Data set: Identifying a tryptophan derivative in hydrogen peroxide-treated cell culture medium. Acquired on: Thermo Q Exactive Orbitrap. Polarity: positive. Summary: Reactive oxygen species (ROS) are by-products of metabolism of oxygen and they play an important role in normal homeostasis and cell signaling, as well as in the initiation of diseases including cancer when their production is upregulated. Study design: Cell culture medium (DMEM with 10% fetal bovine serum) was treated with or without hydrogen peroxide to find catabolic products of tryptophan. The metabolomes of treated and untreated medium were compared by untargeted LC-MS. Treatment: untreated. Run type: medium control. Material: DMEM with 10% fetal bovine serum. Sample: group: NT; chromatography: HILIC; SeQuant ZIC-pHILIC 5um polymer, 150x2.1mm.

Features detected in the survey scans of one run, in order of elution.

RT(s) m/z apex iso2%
174 236.1122 1.9e5 -
174 429.2057 1.7e5 -
174 345.2315 1.7e5 -
174 119.0493 1.4e5 -
174 308.2787 1.4e5 -
174 269.1375 1.3e5 -
174 413.3225 1.3e5 -
174 313.2363 1.3e5 -
174 275.1268 1.2e5 -
174 281.1012 1.1e5 -
174 314.2680 1.1e5 -
174 330.1149 1.1e5 -
174 285.2054 1.0e5 -
174 352.3048 1.0e5 -
174 327.3360 1.0e5 -
174 135.1167 9.7e4 -
174 262.1430 9.6e4 -
174 122.0714 8.5e4 -
174 689.5575 7.9e4 -
174 439.3383 7.0e4 -
176 233.1927 3.7e5 -
176 258.2056 3.0e5 -
176 246.1482 2.0e5 -
176 328.2108 2.0e5 -
176 246.0974 2.0e5 -
176 404.0571 1.8e5 -
176 278.2470 1.7e5 -
176 269.2102 1.7e5 -
176 367.2680 1.6e5 -
176 210.1343 1.5e5 -
176 228.2317 1.0e5 -
176 249.1843 1.0e5 -
176 98.8876 9.5e4 -
176 550.3854 9.2e4 -
176 311.2206 8.4e4 -
178 291.1583 3.7e5 -
178 267.1847 1.7e5 -
178 355.2157 1.5e5 -
178 225.1480 1.5e5 -
178 211.1688 1.3e5 -
178 244.2264 1.2e5 -
178 194.1396 1.2e5 -
178 214.1796 1.1e5 -
178 510.3543 1.1e5 -
178 163.0750 1.1e5 -
178 370.2577 9.8e4 -
178 272.1268 9.4e4 -
178 235.1322 9.3e4 -
178 300.0645 8.9e4 -
178 253.1792 8.3e4 -
179 359.9869 2.7e5 -
179 287.1480 1.5e5 -
179 272.1848 1.5e5 -
179 193.1582 6.8e4 -
181 295.1797 4.7e5 -
181 116.0530 4.5e5 -
181 255.1583 2.4e5 -
181 286.3095 1.8e5 -
181 213.0907 1.6e5 -
181 218.0663 1.5e5 -
181 544.3384 1.5e5 -
181 109.1015 1.4e5 -
181 200.2004 1.3e5 -
181 304.1745 1.2e5 -
181 224.1851 1.0e5 -
181 272.2211 1.0e5 -
181 520.3389 6.8e4 -
181 302.1953 6.4e4 -
182 203.1208 4.2e5 -
182 251.9803 3.7e5 -
182 508.3750 2.5e5 -
182 269.0986 2.5e5 -
182 207.1587 2.3e5 -
182 253.9787 1.7e5 -
182 272.1311 1.3e5 -
182 482.3231 1.3e5 -
182 274.0829 1.2e5 -
182 466.3280 1.0e5 -
182 239.1635 1.0e5 -
182 510.3907 1.0e5 -
182 195.1376 9.7e4 -
182 438.2968 9.7e4 -
182 200.1641 9.1e4 -
182 224.1275 8.6e4 -
182 267.0613 7.8e4 -
182 237.1477 7.5e4 -
182 197.1531 7.5e4 -
182 163.1115 6.6e4 -
184 172.1692 1.2e5 -
184 212.1639 7.2e4 -
184 251.1636 6.8e4 -
185 258.1481 4.3e5 -
185 358.9788 3.0e5 -
185 434.3382 1.6e5 -
185 211.0960 1.6e5 -
185 298.1851 1.6e5 -
185 218.1535 1.5e5 -
185 360.9768 1.5e5 -
185 398.2738 1.4e5 -
185 311.2054 1.3e5 -
185 268.2110 1.2e5 -
185 292.1745 9.8e4 -
185 204.1047 7.4e4 -
185 332.0842 7.4e4 -
185 317.1884 6.5e4 -
185 206.1171 6.4e4 -
185 319.1797 6.2e4 -
185 454.2918 5.3e4 -
185 180.1592 4.4e4 -
187 351.1549 4.5e5 -
187 88.0221 4.4e5 -
187 267.1796 4.1e5 -
187 482.3593 4.1e5 -
187 163.1326 2.7e5 -
187 149.0595 2.1e5 -
187 123.0805 2.0e5 -
187 480.3438 1.9e5 -
187 285.0935 1.3e5 -
187 361.9849 1.1e5 -
187 239.0301 1.0e5 -
187 258.2783 1.0e5 -
187 121.1013 9.9e4 -
187 181.1220 9.7e4 -
187 97.0653 9.6e4 -
187 216.1379 8.9e4 -
187 518.3200 7.7e4 -
187 186.1486 7.6e4 -
187 290.1587 7.2e4 -
187 139.1116 5.6e4 -
187 399.3570 5.4e4 -
188 494.3230 2.7e5 -
188 468.3074 2.1e5 -
188 520.3307 2.0e5 -
188 196.1441 1.7e5 -
188 214.1566 1.5e5 -
188 211.1325 1.4e5 -
188 564.3575 1.3e5 -
188 229.1428 1.1e5 -
188 267.1584 1.0e5 -
188 220.1327 9.9e4 -
188 246.1693 9.3e4 -
188 437.3476 7.9e4 -
188 230.2108 7.5e4 -
188 324.2008 7.4e4 -
188 608.3843 6.3e4 -
188 199.1689 6.3e4 -
189 223.1536 3.4e5 -
189 240.1799 1.7e5 -
189 371.3256 1.4e5 -
189 169.0857 9.5e4 -
189 748.6180 8.0e4 -
189 227.1636 7.8e4 -
189 325.2211 7.5e4 -
189 272.7730 6.8e4 -
189 169.1222 6.8e4 -
189 204.1015 6.7e4 -
189 199.1324 6.1e4 -
189 342.2476 5.4e4 -
189 422.1829 4.4e4 -
191 270.1902 4.6e5 -
191 216.1953 4.0e5 -
191 230.2473 2.3e5 -
191 224.0193 2.1e5 -
191 253.1637 1.9e5 -
191 220.1440 1.8e5 -
191 360.0597 1.7e5 -
191 95.0860 1.5e5 -
191 314.2163 1.3e5 -
191 336.1188 1.1e5 -
191 337.2359 8.1e4 -
191 425.3108 7.9e4 -
191 294.1327 7.5e4 -
191 584.4270 6.9e4 -
191 260.1848 6.8e4 -
191 277.1062 5.9e4 -
191 198.1484 5.8e4 -
191 649.6311 5.4e4 -
191 622.6122 4.5e4 -
191 383.2167 4.3e4 -
192 476.3054 4.0e5 -
192 324.0825 4.0e5 -
192 183.1013 3.9e5 -
192 294.1538 3.3e5 -
192 130.0321 2.1e5 -
192 340.2320 1.9e5 -
192 218.1383 1.8e5 -
192 198.1849 1.7e5 -
192 257.1058 1.6e5 -
192 309.1257 1.3e5 -
192 234.1482 1.3e5 -
192 266.1718 1.3e5 -
192 204.1377 1.2e5 -
192 323.2055 1.2e5 -
192 192.1015 1.2e5 -
192 787.6668 1.1e5 -
192 172.1462 1.1e5 -
192 556.3961 1.1e5 -
192 303.1728 1.1e5 -
192 302.3044 9.9e4 -
192 237.1690 9.1e4 -
